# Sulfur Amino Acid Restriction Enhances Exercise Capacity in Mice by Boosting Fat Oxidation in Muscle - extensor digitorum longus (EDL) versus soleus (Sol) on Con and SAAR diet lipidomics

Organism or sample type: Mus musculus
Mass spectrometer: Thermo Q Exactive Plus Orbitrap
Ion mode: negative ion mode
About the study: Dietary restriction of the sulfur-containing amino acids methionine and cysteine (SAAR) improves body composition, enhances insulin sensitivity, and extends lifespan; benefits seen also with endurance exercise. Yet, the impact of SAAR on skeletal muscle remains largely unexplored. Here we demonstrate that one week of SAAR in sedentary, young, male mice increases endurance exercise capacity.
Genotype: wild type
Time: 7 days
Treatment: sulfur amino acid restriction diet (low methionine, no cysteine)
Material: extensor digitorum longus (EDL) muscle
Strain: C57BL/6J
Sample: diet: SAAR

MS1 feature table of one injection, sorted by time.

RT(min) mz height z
7.34 343.192 3.5e5 -
7.34 701.333 2.5e5 1
7.34 381.106 2.4e5 -
7.34 339.245 1.5e5 -
7.34 405.150 1.3e5 -
7.34 219.139 1.1e5 -
7.34 581.370 1.1e5 -
7.34 613.359 9.3e4 -
7.37 403.153 4.2e5 -
7.37 275.087 3.7e5 -
7.37 343.132 1.0e5 -
7.39 337.230 3.2e5 -
7.39 305.176 3.0e5 -
7.39 489.250 2.6e5 -
7.39 369.183 2.3e5 -
7.39 327.161 2.3e5 -
7.39 245.095 2.0e5 -
7.39 415.307 2.0e5 -
7.39 492.034 1.7e5 -
7.39 407.244 1.6e5 -
7.39 463.255 1.4e5 -
7.39 495.216 1.2e5 -
7.39 391.286 1.2e5 -
7.39 361.216 1.1e5 -
7.39 205.160 8.8e4 -
7.41 343.213 5.3e5 -
7.41 313.079 4.7e5 -
7.41 297.047 3.0e5 -
7.41 513.344 2.5e5 -
7.41 539.359 1.9e5 -
7.41 494.031 1.5e5 -
7.41 583.385 1.4e5 -
7.41 277.217 1.2e5 -
7.41 273.207 1.1e5 -
7.41 335.029 1.1e5 -
7.41 440.310 1.1e5 -
7.41 529.375 1.0e5 -
7.41 263.853 9.9e4 -
7.41 245.155 9.4e4 -
7.44 441.322 5.5e5 1
7.44 251.129 5.2e5 -
7.44 441.253 4.9e5 1
7.44 393.172 2.5e5 -
7.44 234.127 2.1e5 -
7.44 407.280 1.7e5 -
7.44 503.229 1.4e5 -
7.44 451.307 1.3e5 -
7.44 369.127 1.3e5 -
7.44 597.401 1.2e5 -
7.44 413.196 1.1e5 -
7.44 308.195 1.0e5 -
7.44 232.976 9.9e4 -
7.44 257.140 9.2e4 -
7.44 498.081 9.0e4 -
7.44 350.242 8.8e4 -
7.44 528.363 8.4e4 -
7.46 409.296 5.8e5 1
7.46 459.231 4.6e5 1
7.46 456.333 1.9e5 -
7.46 337.166 1.7e5 -
7.46 433.236 1.5e5 -
7.46 221.118 1.2e5 -
7.46 254.148 9.1e4 -
7.48 429.334 4.1e5 -
7.48 343.155 3.6e5 -
7.48 341.213 3.0e5 -
7.48 761.392 2.7e5 1
7.48 223.171 1.4e5 -
7.48 283.171 1.3e5 -
7.48 585.401 1.3e5 -
7.48 571.386 1.2e5 -
7.51 232.111 7.0e5 -
7.51 329.176 6.7e5 1
7.51 233.119 4.5e5 -
7.51 273.150 3.2e5 -
7.51 451.270 1.5e5 -
7.51 255.176 1.0e5 -
7.53 232.098 1.9e5 -
7.53 205.123 1.2e5 -
7.53 519.296 1.1e5 -
7.53 557.406 1.0e5 -
7.53 359.223 9.5e4 -
7.55 343.228 7.5e5 1
7.55 483.333 5.2e5 1
7.55 215.165 4.5e5 -
7.55 287.166 2.4e5 -
7.55 446.276 1.5e5 -
7.55 297.170 1.0e5 -
7.55 543.391 1.0e5 -
7.55 400.279 1.0e5 -
7.55 717.385 8.1e4 -
7.58 297.127 4.9e5 1
7.58 475.262 4.7e5 1
7.58 229.181 4.2e5 -
7.58 423.312 2.8e5 -
7.58 351.254 2.6e5 -
7.58 309.150 2.5e5 -
7.58 419.258 2.0e5 -
7.58 465.322 1.9e5 -
7.58 347.223 1.5e5 -
